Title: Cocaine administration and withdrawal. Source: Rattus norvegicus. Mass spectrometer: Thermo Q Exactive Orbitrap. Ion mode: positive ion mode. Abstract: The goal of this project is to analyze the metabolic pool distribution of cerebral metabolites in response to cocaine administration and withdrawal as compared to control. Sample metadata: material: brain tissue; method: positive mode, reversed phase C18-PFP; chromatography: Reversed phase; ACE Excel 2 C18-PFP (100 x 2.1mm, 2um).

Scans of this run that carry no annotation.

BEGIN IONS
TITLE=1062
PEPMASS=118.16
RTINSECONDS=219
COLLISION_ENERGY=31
72.09 100
100.08 3
END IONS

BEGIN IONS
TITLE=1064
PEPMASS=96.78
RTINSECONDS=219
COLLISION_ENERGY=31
55.20 26
57.14 3
67.96 15
69.13 100
79.14 61
96.89 12
END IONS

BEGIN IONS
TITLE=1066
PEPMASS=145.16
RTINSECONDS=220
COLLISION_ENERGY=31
85.13 100
86.09 6
99.05 3
103.18 5
127.07 50
END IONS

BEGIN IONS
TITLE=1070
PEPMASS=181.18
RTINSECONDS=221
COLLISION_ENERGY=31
132.32 4
133.14 60
134.15 100
135.13 26
136.18 2
149.03 10
160.98 2
162.04 3
163.05 2
END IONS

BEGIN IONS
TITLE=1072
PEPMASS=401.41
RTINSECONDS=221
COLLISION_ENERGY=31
251.60 3
273.55 3
295.55 3
339.80 1
384.27 73
392.69 100
END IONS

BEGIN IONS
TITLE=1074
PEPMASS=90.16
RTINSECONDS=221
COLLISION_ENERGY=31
57.33 1
58.22 1
59.01 1
60.58 3
61.41 20
62.02 43
72.10 100
73.09 7
90.10 3
END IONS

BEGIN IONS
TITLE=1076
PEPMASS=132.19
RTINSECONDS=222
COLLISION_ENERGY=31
86.10 100
113.05 1
114.02 1
END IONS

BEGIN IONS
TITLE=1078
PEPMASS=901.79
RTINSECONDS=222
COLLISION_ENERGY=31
625.86 31
674.24 19
723.65 41
724.48 10
742.83 19
751.57 13
752.24 100
773.00 10
775.86 70
779.11 15
784.99 89
785.87 42
795.69 18
813.45 17
814.50 15
815.19 29
834.50 10
843.53 35
846.86 19
847.79 15
850.91 16
851.77 21
859.99 34
860.74 18
872.11 60
872.82 39
886.74 13
887.48 12
END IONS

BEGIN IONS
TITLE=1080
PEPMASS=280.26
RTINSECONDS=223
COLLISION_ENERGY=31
205.02 1
207.23 6
219.27 5
221.28 2
234.27 100
235.31 16
236.25 7
237.16 1
261.18 1
262.16 1
263.21 2
END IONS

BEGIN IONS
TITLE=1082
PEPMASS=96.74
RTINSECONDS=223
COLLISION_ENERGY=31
55.19 44
66.99 3
69.03 100
79.03 35
END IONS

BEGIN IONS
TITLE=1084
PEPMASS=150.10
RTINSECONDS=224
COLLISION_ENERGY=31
104.22 2
107.11 7
122.07 17
123.18 14
130.10 18
131.09 100
132.09 93
133.14 28
148.16 2
150.24 22
END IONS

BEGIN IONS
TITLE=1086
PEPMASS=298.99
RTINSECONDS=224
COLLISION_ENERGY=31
150.08 100
212.10 3
280.21 2
END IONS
